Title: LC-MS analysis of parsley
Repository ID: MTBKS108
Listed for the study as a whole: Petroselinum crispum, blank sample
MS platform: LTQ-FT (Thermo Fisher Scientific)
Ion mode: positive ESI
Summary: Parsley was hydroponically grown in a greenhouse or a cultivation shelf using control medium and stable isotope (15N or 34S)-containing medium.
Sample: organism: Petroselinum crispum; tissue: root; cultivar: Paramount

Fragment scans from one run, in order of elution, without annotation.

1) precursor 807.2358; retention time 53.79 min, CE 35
peak 520.1473 / 100
peak 271.0632 / 71
peak 519.1937 / 52
peak 272.0667 / 44
peak 521.1321 / 29
peak 560.2432 / 7
peak 273.1480 / 7
peak 433.1479 / 6
peak 434.1954 / 6
peak 722.3029 / 3
peak 559.2197 / 3
peak 790.4169 / 2
peak 502.2344 / 2
peak 475.0922 / 2
peak 476.2582 / 2
peak 501.2678 / 2
peak 561.2522 / 2
peak 435.1601 / 2
peak 313.2099 / 2
peak 791.3431 / 2
peak 253.2231 / 1
peak 723.3845 / 1
peak 562.1076 / 1
peak 789.7189 / 1
peak 764.4170 / 1

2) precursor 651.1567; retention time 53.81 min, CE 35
peak 271.0811 / 100
peak 519.2454 / 65
peak 565.1913 / 6
peak 433.1793 / 5
peak 475.2084 / 3
peak 403.2416 / 2
peak 501.1839 / 2
peak 313.0869 / 1
peak 633.3920 / 1

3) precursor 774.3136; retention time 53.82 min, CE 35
peak 756.5126 / 100
peak 738.4494 / 60
peak 755.8373 / 25
peak 627.4600 / 11
peak 720.3545 / 8
peak 609.3618 / 8
peak 737.7089 / 5
peak 578.3747 / 4
peak 702.4291 / 2
peak 645.2603 / 2
peak 626.6087 / 2
peak 644.3044 / 2
peak 591.2947 / 2
peak 610.3089 / 2
peak 608.5211 / 2
peak 513.2426 / 2
peak 431.3054 / 1
peak 449.3237 / 1
peak 663.4662 / 1
peak 467.4179 / 1
peak 573.5031 / 1
peak 497.7377 / 1
peak 724.3503 / 1
peak 507.4686 / 1

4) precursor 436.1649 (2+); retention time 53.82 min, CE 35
peak 371.6395 / 100
peak 418.4311 / 68
peak 308.1124 / 55
peak 362.6330 / 44
peak 564.3322 / 43
peak 427.3958 / 34
peak 398.7963 / 28
peak 417.2575 / 13
peak 742.4018 / 10
peak 566.5341 / 9
peak 565.9108 / 8
peak 426.4274 / 8
peak 414.2162 / 6
peak 363.2768 / 6
peak 372.3080 / 6
peak 306.0181 / 6
peak 176.9132 / 5
peak 320.2646 / 5
peak 282.4934 / 5
peak 389.4857 / 5
peak 179.0831 / 5
peak 257.3395 / 5
peak 404.7408 / 4
peak 129.9979 / 4
peak 596.1279 / 3
peak 613.5167 / 3
peak 267.4804 / 3
peak 489.1549 / 3
peak 373.2638 / 3
peak 325.2347 / 3
peak 397.7891 / 3
peak 319.3222 / 3
peak 375.5370 / 3
peak 332.2530 / 3
peak 365.2438 / 2
peak 540.4352 / 2

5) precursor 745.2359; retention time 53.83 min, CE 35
peak 271.0608 / 100
peak 433.1474 / 23
peak 583.2261 / 14
peak 726.3304 / 10
peak 727.3484 / 6
peak 586.4844 / 5
peak 597.2982 / 5
peak 565.2153 / 3
peak 313.1638 / 2
peak 598.2869 / 2
peak 415.2928 / 1
peak 585.7617 / 1
peak 579.3480 / 1
peak 547.1673 / 1
peak 367.1569 / 1
peak 709.3616 / 1

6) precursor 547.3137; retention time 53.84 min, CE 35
peak 530.3539 / 100
peak 515.3453 / 26
peak 517.4122 / 17
peak 471.4327 / 9
peak 417.4213 / 8
peak 359.4344 / 7
peak 418.3721 / 6
peak 516.3755 / 5
peak 385.4360 / 5
peak 459.5583 / 4
peak 365.2351 / 4
peak 364.1477 / 3
peak 503.4626 / 2
peak 513.3393 / 2
peak 498.4462 / 2
peak 374.3353 / 2
peak 502.4396 / 2
peak 401.4106 / 2
peak 376.8897 / 2
peak 531.4668 / 2
peak 327.4028 / 2
peak 528.5938 / 2
peak 454.5283 / 2
peak 427.4644 / 1
peak 375.4198 / 1
peak 341.4243 / 1
peak 386.3859 / 1
peak 410.3512 / 1
peak 369.2116 / 1
peak 388.4114 / 1

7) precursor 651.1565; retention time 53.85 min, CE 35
peak 271.1146 / 100
peak 519.2377 / 66
peak 565.1849 / 6
peak 433.1735 / 6
peak 475.2291 / 4
peak 403.2700 / 3
peak 633.2763 / 1
peak 313.1658 / 1

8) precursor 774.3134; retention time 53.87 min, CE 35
peak 756.3915 / 100
peak 738.4026 / 59
peak 755.7311 / 20
peak 627.3748 / 9
peak 720.3317 / 9
peak 609.3739 / 7
peak 645.3955 / 4
peak 702.4317 / 3
peak 578.5421 / 3
peak 644.4731 / 3
peak 449.4416 / 2
peak 626.2445 / 1
peak 741.2408 / 1
peak 513.1141 / 1
peak 501.3771 / 1
peak 663.3005 / 1
peak 399.3334 / 1
peak 742.1445 / 1
peak 431.3837 / 1
peak 447.3540 / 1
peak 678.4046 / 1

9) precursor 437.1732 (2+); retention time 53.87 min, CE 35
peak 363.7261 / 100
peak 372.6881 / 86
peak 371.8943 / 71
peak 418.3529 / 63
peak 308.1217 / 62
peak 362.8374 / 36
peak 419.3520 / 34
peak 428.3723 / 30
peak 399.0928 / 30
peak 566.2936 / 29
peak 564.1997 / 26
peak 427.6236 / 24
peak 565.2960 / 19
peak 299.5123 / 17
peak 399.7121 / 14
peak 321.2122 / 12
peak 179.0533 / 8
peak 177.0587 / 8
peak 420.2266 / 7
peak 283.6014 / 7
peak 390.5866 / 7
peak 309.1422 / 6
peak 320.3472 / 6
peak 567.3011 / 5
peak 307.4424 / 5
peak 742.4064 / 5
peak 414.3185 / 4
peak 582.2613 / 4
peak 335.2954 / 4
peak 259.3204 / 4
peak 129.9747 / 4
peak 144.9678 / 4
peak 597.4653 / 4
peak 282.2627 / 3
peak 744.2840 / 3
peak 695.6218 / 3

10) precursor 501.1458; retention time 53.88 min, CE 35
peak 483.2190 / 100
peak 436.4425 / 40
peak 454.7824 / 31
peak 253.2589 / 26
peak 484.5180 / 26
peak 457.4203 / 22
peak 447.2966 / 21
peak 435.3194 / 19
peak 222.1606 / 15
peak 493.2964 / 14
peak 371.0804 / 14
peak 492.0083 / 13
peak 185.1604 / 13
peak 379.3182 / 13
peak 415.3774 / 12
peak 207.1846 / 11
peak 398.2146 / 11
peak 288.2990 / 11
peak 302.9183 / 9
peak 471.4327 / 9
peak 329.2924 / 9
peak 262.1721 / 8
peak 338.9168 / 8
peak 424.2800 / 8
peak 398.8904 / 7
peak 368.4270 / 7
peak 486.3614 / 7
peak 325.2327 / 7
peak 488.9576 / 7
peak 297.2097 / 7
peak 255.0820 / 6
peak 162.1058 / 6
peak 248.1960 / 6
peak 481.2861 / 6
peak 397.3781 / 6
peak 410.3383 / 6

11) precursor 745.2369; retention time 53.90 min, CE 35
peak 271.1044 / 100
peak 433.0875 / 23
peak 583.2618 / 11
peak 726.2332 / 8
peak 727.3459 / 6
peak 597.2907 / 4
peak 586.4308 / 3
peak 565.3350 / 3
peak 313.2162 / 2
peak 598.2267 / 1
peak 585.7630 / 1
peak 547.3366 / 1
peak 415.1891 / 1

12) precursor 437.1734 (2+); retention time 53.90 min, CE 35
peak 363.7111 / 100
peak 371.8723 / 88
peak 372.6889 / 80
peak 308.0868 / 73
peak 418.3189 / 64
peak 362.8448 / 45
peak 427.5925 / 38
peak 428.3567 / 37
peak 398.9289 / 35
peak 566.3104 / 35
peak 419.3293 / 32
peak 564.2297 / 28
peak 299.6957 / 28
peak 399.7177 / 22
peak 565.2645 / 15
peak 321.1163 / 12
peak 309.1652 / 10
peak 177.0678 / 10
peak 179.0600 / 9
peak 420.3328 / 8
peak 414.2892 / 7
peak 742.4011 / 6
peak 130.0567 / 6
peak 283.6523 / 6
peak 417.6140 / 5
peak 567.4230 / 5
peak 582.2512 / 5
peak 282.3697 / 5
peak 405.7431 / 4
peak 695.6005 / 4
peak 320.3192 / 4
peak 391.2210 / 4
peak 144.9466 / 4
peak 306.1578 / 4
peak 390.4964 / 3
peak 354.1871 / 3

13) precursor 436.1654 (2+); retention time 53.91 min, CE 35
peak 371.7311 / 100
peak 418.3261 / 92
peak 362.6550 / 57
peak 398.5953 / 53
peak 564.2477 / 41
peak 308.1671 / 38
peak 427.0958 / 29
peak 566.3924 / 20
peak 417.3168 / 14
peak 427.8017 / 12
peak 177.0522 / 11
peak 742.1910 / 10
peak 282.3189 / 9
peak 320.2350 / 9
peak 695.4669 / 8
peak 363.2719 / 8
peak 414.3827 / 7
peak 370.9311 / 7
peak 404.7289 / 6
peak 179.0645 / 5
peak 419.1392 / 5
peak 389.6765 / 5
peak 298.6006 / 5
peak 257.2528 / 4
peak 401.3649 / 4
peak 740.4158 / 4
peak 129.9906 / 4
peak 596.1721 / 3
peak 332.2224 / 3
peak 522.3834 / 3
peak 565.2728 / 3
peak 399.3782 / 3
peak 306.2076 / 2
peak 372.6383 / 2
peak 406.6902 / 2
peak 203.0565 / 2

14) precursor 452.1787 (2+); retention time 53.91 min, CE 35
peak 436.3444 / 100
peak 378.8547 / 68
peak 761.2188 / 54
peak 308.1349 / 52
peak 596.2975 / 26
peak 414.5998 / 26
peak 387.6955 / 21
peak 762.2759 / 13
peak 371.8070 / 12
peak 564.3024 / 9
peak 415.3052 / 9
peak 443.1876 / 8
peak 435.3399 / 8
peak 388.3685 / 8
peak 597.3984 / 8
peak 362.8135 / 6
peak 430.1795 / 5
peak 632.2304 / 5
peak 427.2181 / 5
peak 309.2282 / 5
peak 178.9905 / 4
peak 443.8203 / 4
peak 434.4785 / 3
peak 467.2213 / 3
peak 774.4355 / 3
peak 404.9878 / 3
peak 336.0834 / 2
peak 417.3000 / 2
peak 384.7456 / 2
peak 430.8983 / 2
peak 427.9247 / 2
peak 565.3181 / 2
peak 598.3534 / 2
peak 717.2188 / 2
peak 289.1453 / 2
peak 398.6528 / 2

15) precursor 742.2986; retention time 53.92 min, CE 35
peak 724.2999 / 100
peak 595.4822 / 52
peak 723.3240 / 31
peak 584.3432 / 27
peak 594.8073 / 19
peak 613.3920 / 15
peak 612.3239 / 15
peak 577.2939 / 13
peak 271.1053 / 11
peak 667.5030 / 8
peak 649.3715 / 6
peak 666.3546 / 6
peak 706.4658 / 6
peak 596.4297 / 5
peak 416.3409 / 5
peak 705.6031 / 4
peak 725.3828 / 4
peak 435.4191 / 4
peak 417.4283 / 4
peak 492.2960 / 4
peak 449.2132 / 2
peak 552.3289 / 2
peak 648.3334 / 2
peak 501.9761 / 2
peak 610.8792 / 2
peak 433.2137 / 2
peak 399.1698 / 2
peak 425.2247 / 2
peak 546.2088 / 2
peak 564.4484 / 1
peak 698.2006 / 1
peak 510.1153 / 1
peak 697.0226 / 1
peak 576.3000 / 1
peak 566.2908 / 1
peak 593.2225 / 1

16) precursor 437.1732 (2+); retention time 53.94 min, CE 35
peak 363.6728 / 100
peak 372.6991 / 77
peak 371.9263 / 67
peak 418.3001 / 57
peak 308.2212 / 55
peak 362.8883 / 43
peak 428.3644 / 39
peak 419.3052 / 33
peak 566.3188 / 31
peak 398.9788 / 20
peak 427.6317 / 19
peak 299.7923 / 19
peak 564.2629 / 18
peak 565.3096 / 17
peak 321.1888 / 16
peak 399.7488 / 16
peak 178.9799 / 9
peak 283.6410 / 9
peak 177.1152 / 7
peak 320.2709 / 7
peak 414.5125 / 7
peak 309.2282 / 7
peak 299.0260 / 6
peak 742.3664 / 6
peak 695.5306 / 5
peak 364.3069 / 5
peak 420.2442 / 5
peak 129.9548 / 4
peak 162.0437 / 4
peak 568.3211 / 4
peak 743.2580 / 4
peak 390.6616 / 3
peak 259.2842 / 3
peak 145.0475 / 3
peak 307.1757 / 3
peak 367.2367 / 3

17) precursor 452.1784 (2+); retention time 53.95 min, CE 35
peak 436.3405 / 100
peak 378.8829 / 59
peak 308.1504 / 50
peak 761.2877 / 49
peak 387.7300 / 30
peak 596.2312 / 28
peak 414.5732 / 22
peak 762.2801 / 17
peak 443.5272 / 13
peak 371.5983 / 11
peak 564.2615 / 11
peak 415.3012 / 11
peak 430.4736 / 10
peak 597.3402 / 9
peak 434.2668 / 8
peak 427.3103 / 8
peak 179.0437 / 7
peak 388.3405 / 7
peak 632.3256 / 6
peak 372.3069 / 6
peak 435.2675 / 5
peak 309.1988 / 5
peak 774.2874 / 4
peak 417.5962 / 4
peak 362.6067 / 4
peak 363.2510 / 3
peak 291.2443 / 3
peak 633.3482 / 3
peak 467.3139 / 3
peak 717.2304 / 3
peak 335.9225 / 3
peak 775.5065 / 3
peak 599.3217 / 3
peak 379.9984 / 3
peak 438.2374 / 2
peak 276.1504 / 2

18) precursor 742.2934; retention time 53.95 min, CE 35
peak 724.3444 / 100
peak 595.2766 / 58
peak 723.4180 / 27
peak 584.3638 / 24
peak 612.3829 / 18
peak 613.2827 / 17
peak 706.3802 / 12
peak 577.3550 / 12
peak 594.0912 / 7
peak 416.3757 / 7
peak 271.1882 / 6
peak 666.2653 / 6
peak 435.3139 / 5
peak 667.3889 / 5
peak 725.3093 / 5
peak 596.3790 / 4
peak 611.3289 / 4
peak 449.2430 / 4
peak 434.5142 / 3
peak 698.7279 / 3
peak 649.3277 / 2
peak 538.3165 / 2
peak 566.4478 / 2
peak 687.1513 / 2
peak 492.3044 / 2
peak 631.1270 / 2
peak 467.2549 / 2
peak 576.6639 / 2
peak 546.4404 / 2
peak 705.2197 / 2
peak 697.7444 / 2
peak 695.3995 / 1
peak 510.1304 / 1
peak 367.1870 / 1
peak 308.2215 / 1
peak 648.6893 / 1

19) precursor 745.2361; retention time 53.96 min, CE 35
peak 271.0611 / 100
peak 433.1238 / 24
peak 272.1504 / 13
peak 583.1949 / 10
peak 727.1973 / 6
peak 434.2344 / 3
peak 728.2886 / 3
peak 584.3380 / 3
peak 565.1920 / 2
peak 313.1951 / 2
peak 566.2354 / 1

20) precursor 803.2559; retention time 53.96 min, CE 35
peak 490.9949 / 100
peak 323.2000 / 73
peak 767.2784 / 66
peak 784.2929 / 62
peak 271.1436 / 34
peak 635.1913 / 33
peak 291.2337 / 30
peak 785.3725 / 28
peak 519.0870 / 24
peak 313.0854 / 21
peak 533.1959 / 20
peak 413.3445 / 18
peak 766.1191 / 12
peak 524.7974 / 12
peak 262.2127 / 12
peak 655.4036 / 11
peak 761.3911 / 10
peak 539.6886 / 10
peak 599.4935 / 8
peak 641.0090 / 8
peak 787.7325 / 8
peak 467.0470 / 7
peak 649.3333 / 7
peak 455.6759 / 6
peak 714.6866 / 6
peak 617.1107 / 6
peak 625.6008 / 6
peak 515.0035 / 6
peak 297.2130 / 6
peak 627.5613 / 6
peak 741.4639 / 6
peak 572.8480 / 5
peak 722.3605 / 5
peak 737.0005 / 5
peak 656.4659 / 5
peak 377.2278 / 5

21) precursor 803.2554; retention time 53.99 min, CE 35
peak 491.2174 / 100
peak 323.1728 / 66
peak 291.1372 / 48
peak 767.1357 / 44
peak 635.0897 / 38
peak 785.2164 / 36
peak 271.1734 / 30
peak 519.1127 / 26
peak 784.1841 / 25
peak 313.0053 / 19
peak 546.6859 / 13
peak 599.1130 / 13
peak 581.1381 / 12
peak 413.3657 / 12
peak 580.0157 / 12
peak 295.2291 / 12
peak 749.2667 / 11
peak 655.2410 / 11
peak 448.8826 / 11
peak 555.4555 / 8
peak 425.0726 / 8
peak 759.4964 / 8
peak 673.2987 / 8
peak 279.0159 / 7
peak 520.9352 / 7
peak 674.4001 / 6
peak 389.4166 / 6
peak 576.4247 / 6
peak 656.2803 / 6
peak 307.2727 / 6
peak 524.3623 / 6
peak 598.2767 / 5
peak 642.2308 / 5
peak 768.2308 / 5
peak 623.1899 / 5
peak 427.4189 / 5

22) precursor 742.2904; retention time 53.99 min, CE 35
peak 724.3299 / 100
peak 595.4140 / 50
peak 723.4881 / 33
peak 612.3112 / 20
peak 594.6385 / 16
peak 584.3044 / 12
peak 613.3679 / 11
peak 706.4653 / 11
peak 577.4628 / 10
peak 649.4387 / 7
peak 667.4019 / 6
peak 435.4092 / 5
peak 416.3216 / 5
peak 417.3123 / 4
peak 492.3275 / 4
peak 271.0807 / 4
peak 666.4152 / 4
peak 449.3014 / 3
peak 596.2440 / 3
peak 705.3759 / 3
peak 425.0186 / 2
peak 697.8668 / 2
peak 698.5659 / 2
peak 648.6137 / 2
peak 434.4142 / 2
peak 566.3839 / 2
peak 485.3621 / 2
peak 647.6395 / 1
peak 579.1642 / 1
peak 576.8538 / 1
peak 676.9946 / 1

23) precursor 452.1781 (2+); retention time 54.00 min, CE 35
peak 436.4187 / 100
peak 378.8316 / 76
peak 308.1242 / 46
peak 761.2591 / 39
peak 387.8215 / 37
peak 596.2880 / 25
peak 414.6185 / 22
peak 371.8484 / 17
peak 762.3253 / 14
peak 564.3583 / 9
peak 443.9383 / 8
peak 415.3084 / 8
peak 427.3031 / 7
peak 430.3482 / 7
peak 443.2415 / 7
peak 435.2905 / 6
peak 362.7677 / 6
peak 398.9901 / 6
peak 309.2765 / 6
peak 632.2352 / 5
peak 597.3259 / 5
peak 179.1002 / 4
peak 434.1423 / 3
peak 467.4029 / 3
peak 614.2583 / 3
peak 336.0905 / 2
peak 774.4247 / 2
peak 365.8482 / 2
peak 143.1274 / 2
peak 327.5236 / 2
peak 421.3711 / 2
peak 565.2869 / 2
peak 743.4890 / 2
peak 418.1827 / 2
peak 416.3853 / 2
peak 363.6784 / 2

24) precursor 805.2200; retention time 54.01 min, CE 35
peak 519.1800 / 100
peak 271.1366 / 82
peak 786.2671 / 24
peak 768.2125 / 20
peak 787.3505 / 20
peak 557.2933 / 19
peak 772.2803 / 16
peak 773.5173 / 7
peak 600.2070 / 6
peak 657.2933 / 6
peak 754.3410 / 5
peak 707.2499 / 5
peak 740.9624 / 4
peak 308.0641 / 4
peak 561.3511 / 3
peak 365.1375 / 3
peak 539.4141 / 3
peak 643.5458 / 3
peak 607.1076 / 3
peak 793.0502 / 3
peak 685.1019 / 2
peak 456.9598 / 2
peak 312.9353 / 2
peak 491.0881 / 2
peak 618.1529 / 2
peak 521.1506 / 2
peak 305.2947 / 2
peak 775.6079 / 2
peak 492.4000 / 2
peak 726.2792 / 2
peak 517.1732 / 1
peak 733.1049 / 1
peak 434.7048 / 1
peak 723.6929 / 1
peak 635.7241 / 1
peak 529.2028 / 1

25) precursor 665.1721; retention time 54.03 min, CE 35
peak 285.1096 / 100
peak 533.1686 / 51
peak 579.1585 / 8
peak 447.1680 / 5
peak 242.1312 / 4
peak 489.2512 / 4
peak 647.2885 / 3
peak 270.1555 / 3
peak 646.3415 / 2
peak 621.3275 / 2
peak 486.3766 / 2
peak 515.2921 / 2
peak 417.3340 / 1
peak 602.3362 / 1

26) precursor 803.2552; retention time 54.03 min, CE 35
peak 323.2014 / 100
peak 491.3063 / 76
peak 784.4516 / 53
peak 766.9404 / 35
peak 599.2012 / 32
peak 291.1602 / 31
peak 617.2012 / 20
peak 641.2540 / 20
peak 581.2817 / 20
peak 785.4393 / 19
peak 635.2530 / 19
peak 656.1923 / 16
peak 655.2532 / 15
peak 580.4752 / 15
peak 767.8034 / 15
peak 654.1310 / 14
peak 365.2698 / 14
peak 672.6326 / 13
peak 271.2047 / 11
peak 309.1072 / 11
peak 716.3593 / 10
peak 760.3238 / 10
peak 661.4639 / 9
peak 347.1409 / 9
peak 537.2316 / 8
peak 494.0677 / 7
peak 743.2284 / 7
peak 295.3433 / 7
peak 520.1554 / 7
peak 519.2956 / 7
peak 709.7076 / 7
peak 467.3817 / 6
peak 674.3334 / 6
peak 758.4216 / 6
peak 548.2787 / 6
peak 413.2170 / 6

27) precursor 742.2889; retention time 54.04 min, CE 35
peak 724.3901 / 100
peak 595.3549 / 57
peak 723.4650 / 32
peak 612.2903 / 26
peak 594.3397 / 12
peak 706.3781 / 11
peak 613.2990 / 10
peak 666.3475 / 9
peak 577.4693 / 8
peak 435.3369 / 7
peak 584.4296 / 7
peak 649.2734 / 6
peak 667.3541 / 5
peak 492.3397 / 5
peak 416.3704 / 4
peak 705.3304 / 4
peak 697.4048 / 4
peak 449.3319 / 4
peak 698.3808 / 3
peak 433.2045 / 3
peak 546.0161 / 3
peak 576.7504 / 3
peak 425.3141 / 2
peak 308.1544 / 2
peak 648.3824 / 2
peak 679.3732 / 2
peak 417.3558 / 2
peak 627.2405 / 2
peak 631.1279 / 2
peak 434.5014 / 2
peak 696.3599 / 2
peak 563.4399 / 2
peak 271.0812 / 1
peak 596.3430 / 1
peak 509.1215 / 1
peak 661.2447 / 1

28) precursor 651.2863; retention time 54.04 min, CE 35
peak 271.0735 / 100
peak 519.1147 / 67
peak 433.0737 / 5
peak 565.2025 / 5
peak 475.1808 / 4
peak 403.2120 / 3
peak 633.2277 / 2
peak 501.1520 / 1

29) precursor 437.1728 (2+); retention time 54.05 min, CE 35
peak 363.6227 / 100
peak 372.8244 / 64
peak 428.2787 / 57
peak 308.1069 / 36
peak 419.2769 / 22
peak 566.2814 / 20
peak 364.3144 / 18
peak 399.6250 / 14
peak 321.3448 / 13
peak 299.5726 / 12
peak 372.1924 / 12
peak 283.6356 / 7
peak 582.2039 / 7
peak 567.3002 / 6
peak 179.0654 / 6
peak 309.0868 / 6
peak 420.4207 / 5
peak 565.4272 / 3
peak 300.2667 / 3
peak 400.3617 / 3
peak 564.3561 / 3
peak 274.1812 / 3
peak 597.3862 / 3
peak 145.0484 / 3
peak 405.7554 / 2
peak 744.3365 / 2
peak 568.2945 / 2
peak 130.0433 / 2
peak 491.2065 / 2
peak 162.0033 / 2
peak 598.2957 / 2
peak 259.2989 / 2
peak 390.6640 / 2
peak 284.3273 / 2
peak 320.5696 / 2
peak 275.4889 / 2

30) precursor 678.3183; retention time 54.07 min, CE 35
peak 500.4453 / 100
peak 496.3737 / 65
peak 367.3566 / 31
peak 661.5092 / 26
peak 318.1853 / 23
peak 634.4140 / 21
peak 456.4521 / 21
peak 660.6115 / 14
peak 483.4921 / 13
peak 327.2812 / 12
peak 603.2990 / 8
peak 549.3524 / 8
peak 437.3426 / 7
peak 532.2812 / 6
peak 650.4154 / 6
peak 343.2006 / 6
peak 590.4370 / 5
peak 310.3014 / 5
peak 534.4194 / 5
peak 621.5176 / 4
peak 371.3813 / 4
peak 575.4946 / 4
peak 567.3941 / 4
peak 421.3819 / 3
peak 356.2242 / 3
peak 616.5948 / 3
peak 550.3192 / 3
peak 472.3697 / 3
peak 659.4003 / 3
peak 551.4077 / 2
peak 245.0495 / 2
peak 258.1909 / 2
peak 617.5239 / 2
peak 606.3589 / 2
peak 644.6987 / 2
peak 372.6785 / 2

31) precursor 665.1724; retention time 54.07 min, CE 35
peak 285.0773 / 100
peak 533.1352 / 48
peak 579.1422 / 8
peak 447.1703 / 5
peak 489.1232 / 4
peak 242.0748 / 4
peak 270.1363 / 3
peak 647.3583 / 3
peak 602.4654 / 2
peak 646.5684 / 2
peak 621.0327 / 2
peak 515.1660 / 1
peak 417.2906 / 1
peak 486.4519 / 1

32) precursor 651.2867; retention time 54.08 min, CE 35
peak 271.1099 / 100
peak 519.2484 / 70
peak 565.1864 / 7
peak 433.1541 / 5
peak 475.1710 / 3
peak 403.3107 / 2
peak 633.3725 / 2
peak 632.7145 / 2
peak 501.1699 / 1
peak 313.1828 / 1

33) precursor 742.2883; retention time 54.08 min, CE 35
peak 724.3939 / 100
peak 595.4037 / 46
peak 723.4809 / 39
peak 594.5005 / 16
peak 612.4503 / 16
peak 613.3969 / 14
peak 706.3006 / 12
peak 666.3516 / 10
peak 577.1797 / 8
peak 435.4098 / 7
peak 416.3754 / 6
peak 649.4925 / 6
peak 705.3454 / 5
peak 611.6732 / 5
peak 698.2995 / 4
peak 667.4094 / 4
peak 584.3928 / 4
peak 593.4592 / 3
peak 648.6931 / 3
peak 449.3414 / 3
peak 433.3987 / 3
peak 308.2211 / 2
peak 417.2426 / 2
peak 286.9608 / 2
peak 697.1445 / 2
peak 677.1279 / 2
peak 631.5257 / 1
peak 596.3522 / 1
peak 492.1678 / 1
peak 451.2228 / 1
peak 546.3190 / 1
peak 661.4467 / 1
peak 510.1901 / 1
peak 567.4024 / 1
peak 271.1157 / 1
peak 334.3304 / 1

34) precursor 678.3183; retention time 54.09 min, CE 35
peak 500.3464 / 100
peak 496.3305 / 81
peak 367.2522 / 35
peak 661.4108 / 34
peak 501.4368 / 28
peak 318.2963 / 24
peak 634.3364 / 23
peak 456.3484 / 23
peak 497.3896 / 21
peak 662.4654 / 16
peak 327.1957 / 15
peak 660.4912 / 13
peak 483.3738 / 11
peak 650.3915 / 10
peak 635.4547 / 9
peak 437.3455 / 8
peak 412.5049 / 8
peak 603.4291 / 8
peak 343.2016 / 7
peak 368.2502 / 7
peak 550.3710 / 6
peak 457.4353 / 6
peak 549.3459 / 6
peak 532.3585 / 5
peak 328.3494 / 5
peak 361.0941 / 4
peak 310.2481 / 4
peak 373.4019 / 4
peak 651.4799 / 4
peak 371.3502 / 4
peak 590.5846 / 4
peak 421.3379 / 4
peak 319.3522 / 3
peak 551.4172 / 3
peak 621.4258 / 3
peak 484.3445 / 3

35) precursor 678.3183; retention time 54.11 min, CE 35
peak 500.3256 / 100
peak 496.3829 / 79
peak 661.4464 / 36
peak 367.2935 / 36
peak 318.2406 / 26
peak 456.3356 / 23
peak 634.5164 / 23
peak 327.2919 / 15
peak 483.3587 / 14
peak 660.4992 / 14
peak 650.4667 / 10
peak 549.3765 / 9
peak 437.3685 / 8
peak 412.4467 / 8
peak 343.2649 / 7
peak 603.4013 / 7
peak 532.3962 / 5
peak 310.2091 / 5
peak 371.4473 / 5
peak 534.4935 / 5
peak 388.3041 / 4
peak 567.4403 / 4
peak 616.4968 / 4
peak 551.4032 / 4
peak 421.2723 / 4
peak 590.5811 / 3
peak 329.1437 / 3
peak 439.5178 / 3
peak 373.3917 / 3
peak 550.4505 / 3
peak 507.5049 / 3
peak 621.4547 / 3
peak 390.4091 / 3
peak 436.2134 / 3
peak 356.3586 / 3
peak 361.2576 / 2

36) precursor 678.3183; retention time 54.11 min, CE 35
peak 500.3790 / 100
peak 496.2946 / 80
peak 661.4450 / 39
peak 367.2481 / 30
peak 501.4313 / 29
peak 318.3033 / 23
peak 634.3158 / 22
peak 456.4038 / 21
peak 497.4101 / 19
peak 483.4691 / 12
peak 327.2711 / 11
peak 343.2656 / 9
peak 662.4518 / 9
peak 650.4072 / 9
peak 635.3432 / 9
peak 660.3945 / 8
peak 437.3166 / 8
peak 457.3935 / 7
peak 368.3113 / 7
peak 532.3828 / 7
peak 549.3690 / 6
peak 550.4055 / 6
peak 603.4200 / 6
peak 534.3591 / 5
peak 319.3151 / 5
peak 438.4342 / 4
peak 421.3830 / 4
peak 371.4013 / 4
peak 373.3038 / 4
peak 361.2247 / 4
peak 617.4116 / 3
peak 590.6041 / 3
peak 651.3853 / 3
peak 310.2780 / 3
peak 372.2932 / 3
peak 616.4442 / 3

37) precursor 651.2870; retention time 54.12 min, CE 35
peak 271.0650 / 100
peak 519.1386 / 69
peak 565.2217 / 5
peak 433.2229 / 4
peak 475.1611 / 3
peak 632.7110 / 2
peak 403.2625 / 2
peak 501.2515 / 1

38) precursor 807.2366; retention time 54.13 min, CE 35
peak 271.0763 / 100
peak 519.1293 / 94
peak 559.3518 / 18
peak 789.2251 / 7
peak 788.4202 / 6
peak 520.1996 / 4
peak 433.1569 / 3
peak 272.1613 / 3
peak 501.2453 / 3
peak 475.2661 / 2
peak 541.3151 / 1
peak 558.7189 / 1
peak 367.1797 / 1
peak 313.2540 / 1
peak 557.4904 / 1

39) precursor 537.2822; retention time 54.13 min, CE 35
peak 519.2988 / 100
peak 501.3961 / 17
peak 520.5023 / 6
peak 483.3354 / 4
peak 528.2516 / 1
peak 463.7520 / 1

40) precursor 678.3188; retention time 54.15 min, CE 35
peak 500.3718 / 100
peak 496.3217 / 74
peak 367.3627 / 34
peak 661.4360 / 33
peak 318.2466 / 23
peak 634.4391 / 23
peak 456.4225 / 22
peak 660.5723 / 16
peak 327.3220 / 14
peak 483.4001 / 13
peak 412.4219 / 9
peak 437.4386 / 8
peak 650.4283 / 7
peak 532.4099 / 7
peak 603.4555 / 7
peak 343.2281 / 6
peak 534.3521 / 6
peak 371.2712 / 5
peak 549.5195 / 5
peak 310.3149 / 5
peak 421.3591 / 5
peak 567.4722 / 4
peak 550.3144 / 4
peak 373.4130 / 4
peak 621.4506 / 4
peak 388.3297 / 3
peak 551.4627 / 3
peak 405.3215 / 3
peak 616.3554 / 3
peak 590.4816 / 3
peak 356.2892 / 3
peak 361.3154 / 3
peak 439.4388 / 2
peak 632.5834 / 2
peak 268.2565 / 2
peak 575.3760 / 2
